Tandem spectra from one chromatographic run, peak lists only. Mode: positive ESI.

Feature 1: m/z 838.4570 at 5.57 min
838.4567	100
280.1153	8
680.3648	6
566.2904	5
504.2975	3
423.2322	3
405.2229	3
663.3571	3
681.3663	3
618.3552	3
662.3482	3
309.1711	2
523.3061	1
567.2966	1
298.1269	1
259.1356	1
532.2870	1
619.3661	1
406.2441	1
522.3031	1
629.2972	1
310.1739	1
361.2339	1
291.1484	1
757.4094	1
769.6977	1
806.4604	1
454.2130	1

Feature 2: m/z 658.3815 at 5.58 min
258.1329	100
113.0581	60
123.0816	17
259.1326	15
655.3144	8
177.1113	8
335.1855	7
656.3226	7
640.3744	6
655.2564	6
197.1346	5
199.1540	5
212.0855	5
83.0466	5
344.9501	5
365.0082	5
647.6237	5
654.7987	5
130.0843	5
492.2697	5
85.0604	4
112.0717	4
149.1260	4
231.1381	4
295.2513	4
367.1855	4
658.3843	4
507.2402	4

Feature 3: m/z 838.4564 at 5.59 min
838.4567	100
680.3619	15
662.3447	8
280.1140	8
566.2959	7
681.3624	4
258.1326	4
504.2907	3
252.1150	3
298.1310	3
533.2823	3
423.2336	2
618.3560	2
213.1680	2
663.3684	2
567.2955	2
146.0929	2
283.1714	2
405.2200	2
505.2525	2
434.2744	2
508.3037	2
581.3262	2
323.3336	2
391.1219	2
534.2984	2
617.3879	2
479.2469	2

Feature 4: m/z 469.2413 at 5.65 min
469.2439	100
467.2023	45
409.2148	17
355.0868	16
349.2151	13
353.1590	12
447.1161	11
370.2840	11
283.1723	10
452.3242	9
134.0833	8
195.1666	8
232.1758	8
333.0832	7
109.0993	7
151.1100	7
211.1316	7
213.9603	7
217.1215	7
233.1311	7
301.2711	7
313.2759	7
353.2319	7
438.1535	7
313.1383	7
133.0986	6
222.9689	6
271.1553	6

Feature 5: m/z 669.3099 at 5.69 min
669.3130	100
667.3331	99
609.2885	16
607.3055	15
549.2682	12
227.1762	11
489.2393	10
287.2020	6
629.0792	5
173.1355	5
199.1504	5
547.2978	5
666.4291	5
157.1020	5
359.2310	5
185.1333	5
610.2992	5
222.0541	4
428.2480	4
589.8118	4
657.8681	4
563.5533	4
114.0645	4
232.1295	4
265.0097	3
609.2009	3
93.0677	3
298.1929	3

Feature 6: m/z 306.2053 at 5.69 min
244.1673	100
306.2089	61
229.1472	25
214.1276	10
188.1043	9
230.1486	9
245.1678	7
151.0993	7
173.0808	7
267.1342	6
137.0950	6
199.0978	6
111.1151	5
246.0998	5
120.0572	5
189.1251	5
287.0787	4
163.1335	4
285.3054	4
228.2306	4
229.1142	4
170.8379	4

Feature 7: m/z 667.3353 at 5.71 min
667.3254	100
607.3162	61
287.2003	40
549.2687	38
665.3183	29
547.2863	19
227.1743	17
610.3100	15
587.3071	15
143.0795	14
609.3083	14
427.2433	14
609.2812	14
171.1187	13
129.0684	13
157.1024	12
285.2126	12
347.2166	12
339.2447	11
487.2614	11
608.3066	11
258.1334	11
548.2874	11
609.2450	11
199.1488	10
345.2184	10
380.2434	10
407.2393	9

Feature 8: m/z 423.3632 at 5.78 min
423.3625	100
180.9762	13
385.1734	13
203.1802	12
149.1308	11
201.1628	11
215.1732	10
219.1712	10
241.1954	10
111.0808	9
171.1126	8
229.1925	8
191.1798	8
133.0997	8
121.1001	7
189.1626	7
327.2696	7
313.2444	6
417.2010	6
151.1104	6
199.1518	6
303.0164	6
421.2483	6
123.1166	5
221.0996	5
339.2679	5
150.1324	5
187.1499	5

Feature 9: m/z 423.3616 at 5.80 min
423.3589	100
177.1629	21
203.1741	21
201.1591	21
235.2036	21
385.1771	20
215.1791	19
135.1144	19
95.0848	16
109.0985	15
147.1155	15
227.1806	15
173.1293	14
406.3738	11
419.1726	11
119.0851	11
171.1175	11
133.0957	11
314.1422	10
327.2640	10
217.1881	9
189.1250	9
163.1508	8
207.1694	8
180.9803	7
121.1018	7
241.9725	7
407.2538	7

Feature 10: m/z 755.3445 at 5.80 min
755.3525	100
753.3712	64
695.3345	49
575.2877	21
633.3235	19
133.0858	17
232.1283	15
693.3400	15
696.3298	13
515.2764	12
313.2171	12
253.1977	11
455.2565	10
225.1634	10
751.3997	10
454.2628	10
513.2755	9
183.1145	9
696.5479	8
169.1059	8
229.1427	8
593.8769	8
635.3046	7
752.5253	7
589.8117	7
622.3936	7
159.1083	7
185.1416	7

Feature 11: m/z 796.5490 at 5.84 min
796.5526	100
793.4678	10
199.1170	6
159.1256	5
794.7835	5
555.2770	5
645.3773	5
89.0581	5
372.2221	5
784.1877	4
131.0671	4
254.1430	4
747.4696	4
455.3125	4
712.9532	4
792.5168	4
482.2473	4
177.1111	4
512.7695	4
371.1590	4
440.6771	3
140.9940	3
437.2241	3
661.3142	3
281.2539	3
413.3454	3
634.8029	3
274.9158	3

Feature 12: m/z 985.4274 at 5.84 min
985.4296	100
983.4521	32
925.3957	23
926.4108	19
981.4690	18
155.0833	16
981.4241	16
183.1153	14
211.1496	13
272.9837	13
662.4246	12
363.2248	12
202.1534	12
251.0844	12
483.2684	11
502.2766	11
219.1144	11
339.3011	11
237.1506	10
942.2493	9
866.4479	9
963.6079	9
241.1256	9
908.6472	9
177.1618	8
190.0783	8
331.1816	8
982.4830	8

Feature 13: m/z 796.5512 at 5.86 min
796.5437	100
467.2037	7
117.0920	6
166.0870	5
89.0584	4
454.2840	4
337.2377	4
792.5753	4
103.0359	3
133.0837	3
454.3163	3
455.3160	3
159.0773	3
286.1296	3
458.5017	3
124.0808	3
726.1395	3
107.0909	3
258.1198	3
408.2275	3
489.1847	3
642.6304	3
557.3600	3
612.2754	3
794.3006	3
213.1188	3
759.5333	3
327.1618	3

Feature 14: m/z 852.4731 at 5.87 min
852.4742	100
694.3753	7
423.2381	7
677.3724	5
518.3083	5
580.3146	5
312.1425	5
385.1765	4
676.3725	4
581.2933	4
278.1341	4
682.3326	4
294.1397	3
493.5689	3
632.3904	3
207.1020	3
530.3092	3
695.3745	3
805.9479	3
850.1811	3
201.1029	3
253.1050	3
281.1545	3
294.0682	3
721.6849	3
153.0505	3
262.1561	3
301.9937	3

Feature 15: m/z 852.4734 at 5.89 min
852.4749	100
694.3810	13
580.3063	9
695.3856	7
294.1296	7
850.4377	4
676.3736	4
518.3048	3
696.3951	3
633.3702	3
793.3600	3
133.0993	3
494.2592	3
632.3698	3
371.1604	2
382.2173	2
423.2286	2
581.2930	2
131.0844	2
405.2228	2
206.1157	2
621.3467	2
675.3427	2
103.0713	2
197.1292	2
295.1212	2
767.9720	2
173.1315	2

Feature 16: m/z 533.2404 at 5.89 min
533.2385	100
487.2323	18
488.2304	17
231.1080	16
385.1820	16
117.0693	15
461.2149	13
531.2260	13
191.1111	12
89.0583	12
177.1038	12
275.2014	12
203.1191	11
200.0992	10
133.0864	10
255.1187	9
174.1005	9
170.0913	8
300.1312	8
335.2174	8
253.1306	8
405.2934	8
145.1069	8
301.1765	8
531.2570	8
175.1145	7
360.1216	7
131.0794	7

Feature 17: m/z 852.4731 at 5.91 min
852.4671	100
294.1325	17
676.3660	15
850.5088	11
694.3752	11
272.1563	11
518.3092	10
405.2205	9
680.8992	9
733.3378	9
349.2175	8
199.1101	7
414.2665	7
412.2172	7
489.2910	7
371.1701	7
793.3718	7
228.1085	7
613.2892	7
823.7694	7
274.1339	6
171.0135	6
177.0534	6
475.2357	6
585.3297	6
835.4901	6
287.1694	6
111.0619	6

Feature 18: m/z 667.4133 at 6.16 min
667.4114	100
133.0840	75
89.0584	72
665.7587	48
177.1094	32
665.4203	30
221.1363	27
661.7398	26
166.0897	25
121.0620	23
660.4162	23
247.1995	22
407.2010	21
661.4033	20
144.0747	19
660.0775	15
659.7477	14
363.1766	14
232.1305	14
495.2577	14
175.0935	14
85.0997	14
254.1416	13
662.0641	13
117.0881	13
311.2006	12
333.2133	11
87.0429	11

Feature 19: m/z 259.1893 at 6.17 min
129.0523	100
185.1141	85
101.0584	33
111.0420	26
147.0646	23
130.0543	9
83.0492	4
259.1889	4
186.1236	3
222.1559	3
128.9612	3
162.0127	3
148.0532	2

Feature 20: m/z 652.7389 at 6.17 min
652.7341	100
133.0836	55
89.0580	40
650.7474	37
177.1108	30
651.0818	29
85.1000	25
647.0574	22
166.0883	22
451.2281	21
121.0625	19
247.2020	16
646.7271	16
645.4117	15
124.0798	15
291.2297	15
144.0753	15
254.1400	14
188.1017	12
407.2036	12
232.1281	12
127.1450	11
165.0834	10
221.1332	9
333.2171	9
355.2209	9
645.7485	9
295.6961	8

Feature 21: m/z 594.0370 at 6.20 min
133.0839	100
89.0585	96
594.0336	70
177.1107	65
85.0998	39
221.1378	32
247.2043	30
291.2319	30
588.3528	27
87.0423	26
232.1292	25
188.1001	25
121.0635	25
166.0916	25
592.3801	25
127.1461	23
243.1476	22
144.0752	21
407.2032	20
210.1145	19
451.2307	18
102.0675	16
175.0941	16
124.0788	16
147.0782	15
333.2167	14
592.0454	14
495.2541	14

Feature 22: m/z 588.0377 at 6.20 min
133.0847	100
89.0584	98
177.1109	70
291.2306	31
221.1384	30
85.1004	29
121.0636	28
155.0983	26
102.0667	20
87.0427	19
124.0793	19
265.1642	18
199.1230	17
247.2039	17
165.0896	16
188.1027	15
243.1497	15
134.0869	15
131.0683	15
166.0887	15
451.2292	14
146.0925	13
254.1433	13
168.1050	11
147.0791	9
117.0886	9
144.0746	8
127.1464	8

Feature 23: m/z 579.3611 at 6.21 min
133.0838	100
89.0582	88
177.1100	63
579.3537	52
221.1379	42
188.1022	39
85.0999	29
121.0636	25
311.2028	23
291.2296	21
127.1464	20
247.2031	20
232.1279	20
144.0752	20
210.1158	19
165.0898	17
572.0287	17
573.3491	16
451.2308	15
87.0434	15
166.0893	15
573.6788	15
124.0801	14
155.0981	13
168.1064	13
577.3645	13
199.1239	13
577.7006	12

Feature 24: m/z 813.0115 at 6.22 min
813.0110	100
810.5327	40
133.0849	32
89.0581	32
811.0363	28
177.1102	23
247.2043	15
291.2325	14
221.1346	14
124.0793	11
144.0761	11
121.0644	8
87.0427	7
451.2254	6
85.0993	6
155.0976	5
165.0910	5
199.1257	5
804.5032	5
407.2048	5
147.0797	4
265.1628	4
363.1769	4
772.4341	4
804.9968	4
639.3580	4
802.5346	4
117.0876	4

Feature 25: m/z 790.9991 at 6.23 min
791.0018	100
788.5233	45
133.0845	43
789.0225	36
89.0582	30
177.1106	25
247.2049	15
291.2303	12
221.1382	11
87.0436	10
131.0685	9
407.1981	9
121.0623	9
780.0079	9
495.2564	5
147.0802	5
243.1522	5
451.2314	5
166.0892	5
782.4949	5
782.9813	5
134.0903	5
199.1274	4
165.0882	4
193.1220	4
780.4888	4
265.1673	4
149.0951	4

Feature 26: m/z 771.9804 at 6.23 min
768.9838	100
769.4868	99
769.9891	41
133.0841	39
89.0583	36
177.1104	26
247.2054	19
291.2306	18
87.0424	12
221.1370	11
760.4678	9
407.2023	9
144.0744	8
131.0693	7
265.1634	7
495.2508	7
451.2267	7
768.5186	6
335.2559	6
760.9703	6
165.0906	5
134.0872	5
188.1036	5
117.0897	5
124.0789	4
166.0892	4
309.1886	4
336.2640	4

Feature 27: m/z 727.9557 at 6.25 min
724.9587	100
725.4611	100
133.0843	41
725.9633	37
89.0584	26
177.1107	21
221.1385	17
291.2301	16
247.2031	13
243.1512	9
199.1227	9
407.2025	8
121.0634	7
716.9473	7
716.4474	7
85.1004	7
451.2341	6
265.1641	6
165.0898	6
124.0799	6
144.0766	5
127.1462	5
87.0425	5
131.0683	5
155.0969	4
724.4844	4
717.4465	4
335.2582	4

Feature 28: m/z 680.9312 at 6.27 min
680.9340	100
133.0844	34
89.0583	25
678.4560	23
678.9598	22
177.1102	19
247.2044	17
291.2311	13
672.4246	11
221.1360	9
669.9428	9
672.9221	9
121.0637	9
87.0430	8
407.2038	8
243.1514	7
131.0693	7
155.0977	7
495.2580	6
265.1657	6
127.1448	5
451.2272	5
199.1227	5
166.0882	5
670.4404	5
144.0754	5
85.0995	5
146.0933	5

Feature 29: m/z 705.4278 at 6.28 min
705.4247	100
702.9479	52
703.4474	39
133.0847	18
89.0581	12
177.1111	11
291.2306	7
221.1384	7
247.2067	7
694.4332	6
694.9334	5
199.1249	4
87.0431	4
121.0634	3
227.2005	3
175.0957	3
451.2299	3
147.0800	3
265.1622	3
144.0756	3
155.0992	2
127.1480	2
166.0899	2
695.4359	2
243.1511	2
134.0871	2
495.2602	2
117.0909	2

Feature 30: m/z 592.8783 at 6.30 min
592.8799	100
133.0848	51
177.1106	51
89.0582	31
584.3647	29
221.1354	16
291.2301	16
584.8661	15
85.0999	14
590.9025	13
87.0427	12
166.0896	11
199.1238	11
590.4020	11
121.0630	11
131.0686	10
247.2038	9
582.3882	9
232.1310	9
581.8917	9
521.3007	8
265.1608	8
585.3708	8
451.2295	8
155.0976	8
188.1038	7
127.1463	7
243.1492	7

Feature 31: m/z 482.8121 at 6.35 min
85.0999	100
133.0836	70
89.0591	69
121.0643	67
166.0909	41
291.2332	35
481.2857	31
127.1459	28
177.1103	27
254.1389	27
481.2639	24
480.2762	23
165.0933	23
146.0948	21
451.2198	20
232.1296	20
227.1990	18
407.2040	18
289.6915	18
474.8020	17
248.2166	17
355.2287	16
247.1983	16
283.1858	15
119.0818	15
209.1105	15
460.0388	15
87.0455	13

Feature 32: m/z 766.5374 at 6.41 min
766.5331	100
247.2061	45
133.0845	36
89.0581	32
763.5233	19
177.1119	17
291.2281	17
763.4211	16
397.2687	15
763.4791	11
749.5050	11
87.0424	10
289.2518	9
764.5063	9
147.0806	8
131.0708	8
107.0832	8
103.0404	7
265.1631	7
353.2173	7
764.4284	6
165.0973	6
253.1455	6
121.0620	6
242.2838	6
135.0781	5
221.1475	5
243.1163	5

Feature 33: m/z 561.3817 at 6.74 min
133.0847	100
561.3873	59
89.0583	52
259.2422	48
319.2624	46
552.3709	39
221.1398	34
177.1107	34
124.0805	29
333.1855	28
210.1126	26
188.1023	25
559.3961	23
439.3014	22
276.1544	21
123.1179	20
254.1395	19
461.2624	19
121.0990	18
203.1839	18
146.0963	18
559.3210	16
283.1714	16
463.2483	15
549.8875	15
243.1693	13
161.1303	12
191.1717	12

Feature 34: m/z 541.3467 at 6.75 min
541.3472	100
133.0847	29
89.0585	23
539.3676	14
538.8657	14
177.1100	14
166.0882	11
530.3645	10
530.8544	10
85.0992	7
155.0954	7
439.2614	6
210.1131	6
377.2126	6
188.1009	6
221.1408	5
127.1460	5
232.1324	5
439.7536	5
146.0934	5
144.0741	5
199.1244	4
178.1115	4
199.0957	4
531.3613	4
265.1571	4
539.2571	3
97.0998	3

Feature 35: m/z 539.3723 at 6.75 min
89.0583	100
133.0845	98
177.1099	55
539.3721	44
530.3494	42
530.8566	39
439.2547	36
221.1328	30
188.1007	28
146.0920	23
155.0999	23
210.1151	23
531.3491	22
439.7453	22
531.8590	21
243.1219	20
345.2418	16
333.1849	15
271.2660	15
131.0694	14
166.0901	14
298.1624	12
301.2213	12
289.1590	11
124.0797	11
134.0900	11
178.1127	11

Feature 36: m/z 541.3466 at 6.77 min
541.3485	100
89.0580	15
133.0837	14
177.1136	12
538.8720	12
539.3601	10
530.8563	9
188.1021	9
530.3560	8
439.2508	7
439.7592	7
232.1264	5
210.1112	4
333.1871	4
144.0757	4
117.0895	4
97.0982	4
166.0854	4
276.1547	3
254.1419	3
539.8364	3
377.2142	3
419.2299	3
221.1441	3
121.0612	3
479.3366	3
523.3696	3
539.3150	3

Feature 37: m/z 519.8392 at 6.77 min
519.8346	100
133.0844	25
89.0591	15
177.1084	15
166.0886	11
144.0765	9
188.1032	8
377.2080	7
517.3501	7
508.8403	7
508.3358	6
333.1845	6
517.8657	6
221.1409	6
117.0891	5
509.3418	5
83.0838	5
417.7373	5
508.2997	5
232.1247	5
190.1213	4
80.0530	4
516.8558	4
517.3880	4
334.2022	4
254.1438	3
345.2496	3
301.2217	3

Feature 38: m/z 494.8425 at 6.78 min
89.0585	100
133.0837	99
486.3266	75
375.2532	54
435.2719	54
395.2272	51
493.3199	44
486.8285	36
494.8434	35
177.1102	29
395.7305	25
166.0880	23
188.1040	23
483.8528	21
155.0971	20
487.3279	19
232.1324	18
144.0728	18
384.2389	18
345.2483	18
85.1015	17
210.1121	16
396.2500	16
367.2635	15
301.2137	14
274.1802	14
377.2098	14
233.2231	13

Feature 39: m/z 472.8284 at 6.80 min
89.0583	100
133.0841	45
373.2109	41
464.3189	32
166.0882	26
210.1167	22
177.1125	21
232.1255	18
188.1010	17
124.0808	15
221.1364	15
102.0675	14
377.2175	13
464.8187	13
461.8416	13
462.3388	13
472.8242	13
254.1423	12
183.2085	12
144.0754	11
85.0984	10
199.1241	9
122.0608	8
315.2872	7
90.0614	7
141.1622	7
362.7354	6
279.2042	6

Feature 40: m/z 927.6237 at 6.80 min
927.6224	100
925.4784	32
923.6725	8
685.3951	5
924.5057	5
745.4224	3
865.4573	3
924.6752	2
89.0604	2
625.3729	2
866.4559	2
923.4883	2
925.7346	2
925.6424	2
925.6799	2
923.5366	2
565.3469	2
805.4460	2
806.4182	2
925.5806	1
925.6122	1
363.3049	1
505.3256	1
145.1023	1
804.4428	1
924.6092	1
686.3907	1
923.4307	1

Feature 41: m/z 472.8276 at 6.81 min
89.0588	100
177.1123	69
464.3237	53
419.2339	44
133.0833	43
464.8176	37
373.2174	35
461.8344	30
472.8316	29
144.0764	28
166.0882	28
188.1028	26
363.1700	24
323.2275	23
276.1561	20
85.1023	19
377.2108	17
254.1393	17
210.1146	16
80.0532	15
232.1322	15
111.1138	15
463.2534	14
131.0669	13
117.0956	13
373.7191	13
177.1636	12
199.1255	11

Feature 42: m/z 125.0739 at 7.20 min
83.0601	100
77.0647	77
84.0434	53
115.9644	32

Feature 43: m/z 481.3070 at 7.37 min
481.3094	100
283.2625	42
284.2675	14
133.0842	12
89.0579	9
177.1122	7
155.0972	5
298.1768	3
239.2357	3
285.2682	3
475.8416	3
377.2128	3
479.3315	2
479.3973	2
124.0834	2
178.1167	2
225.1703	2
397.2470	2
479.7852	2
378.1396	2
420.7986	2
123.1166	2
207.1049	2
210.8878	2
164.1018	2
81.0652	2
87.0413	2
115.0745	2

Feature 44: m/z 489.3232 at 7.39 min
489.3232	100
133.0820	12
89.0582	10
177.1085	9
478.3420	8
254.1406	8
188.1066	6
487.3284	6
373.2140	5
232.1323	5
210.1141	4
166.0883	3
315.7413	3
373.7177	3
222.1337	3
283.2592	3
478.8333	3
117.0915	2
107.0686	2
221.1384	2
159.1643	2
466.8319	2
85.0987	2
289.1595	2
338.3459	2
271.7020	2
486.8615	2
180.0669	2

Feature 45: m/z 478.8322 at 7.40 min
283.2623	100
89.0593	84
133.0832	40
232.1256	28
373.2192	27
166.0916	26
284.2660	26
87.0424	21
85.0989	18
371.2429	15
457.3063	15
111.0724	15
254.1447	15
308.1149	14
173.0758	14
357.1701	14
176.0698	13
231.0906	13
374.2147	12
102.0679	12
199.1248	12
473.3300	12
284.1709	11
116.9950	11
155.1004	11
221.1358	11
419.2272	11
476.2963	11

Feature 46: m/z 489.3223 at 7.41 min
489.3224	100
166.0888	22
478.3308	12
478.8475	10
133.0844	8
89.0579	7
479.3340	5
276.1510	4
373.2220	4
486.8582	4
283.2589	4
177.1103	4
487.2858	4
487.3285	4
178.1175	4
232.1290	4
334.2014	4
487.3565	3
113.1272	3
188.1009	3
125.1337	3
384.2338	3
471.3272	3
433.3073	3
271.7015	3
123.1130	3
487.7168	3
249.1952	2

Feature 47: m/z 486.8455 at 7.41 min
89.0579	100
478.3353	90
373.2128	83
133.0858	55
155.0948	54
210.1159	46
188.0995	43
283.2646	43
478.8296	40
131.0704	40
481.2641	38
114.9010	35
135.0918	31
457.3209	31
189.1040	30
276.1578	30
337.7491	28
102.0671	26
177.1132	26
158.0934	25
486.8411	25
221.1352	25
186.8580	23
233.1233	23
362.2130	23
479.3362	23
484.3831	23
456.3120	21

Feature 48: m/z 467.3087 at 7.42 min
467.3089	100
133.0838	11
89.0582	6
188.0728	6
221.1335	6
205.0945	5
351.2008	5
166.0895	5
456.3159	5
210.1143	4
199.1229	4
423.3694	4
178.1095	4
424.3722	4
117.0882	4
351.1098	3
99.1147	3
188.0961	3
232.1382	3
240.1247	3
421.2524	3
283.2586	3
88.9257	3
239.1479	3
191.1927	3
229.2000	3
275.2086	3
291.2320	3

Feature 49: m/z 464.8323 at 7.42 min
456.3264	100
144.0737	62
232.1271	57
340.2074	50
351.2050	50
211.2377	48
188.0676	46
177.1093	45
133.0838	42
117.0875	39
188.1034	29
233.1395	28
180.1076	27
294.8342	26
146.0556	26
337.7519	26
207.0329	25
210.1240	25
315.2927	25
419.2253	24
99.1162	23
456.8186	23
161.1377	22
210.1052	22
340.7329	22
456.7065	22
97.1032	21
102.0678	21

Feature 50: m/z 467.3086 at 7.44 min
467.3083	100
121.0980	13
146.0578	12
188.0716	11
133.0851	10
221.1355	10
89.0570	10
144.0783	10
205.0968	9
117.0898	9
188.1031	8
351.2005	8
423.3726	7
233.1735	6
465.3182	6
317.7062	5
337.2524	5
448.3355	5
465.3446	5
175.1332	5
357.2810	5
189.0706	5
351.7048	5
191.1791	5
86.1034	4
375.1474	4
423.3459	4
187.0646	4

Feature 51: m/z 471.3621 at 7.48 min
471.3630	100
469.3115	33
188.0674	16
205.0952	13
189.0699	12
309.2804	12
182.0723	10
177.1137	10
296.3319	8
453.2791	8
133.1020	8
99.0754	7
90.9762	7
102.0645	7
365.3168	7
424.3600	7
134.0833	6
310.2797	6
133.0795	6
183.0731	6
233.2206	6
321.2597	6
382.1812	5
90.0631	5
159.0898	5
469.8406	5
322.3137	5
469.4206	5

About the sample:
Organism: Homo sapiens
Mass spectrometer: maXis impact HD
Material: stool (fecal swab)
Method: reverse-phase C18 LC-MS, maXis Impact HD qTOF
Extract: 90% ethanol-water
Title: American Gut Phase 1 - Metabolomics
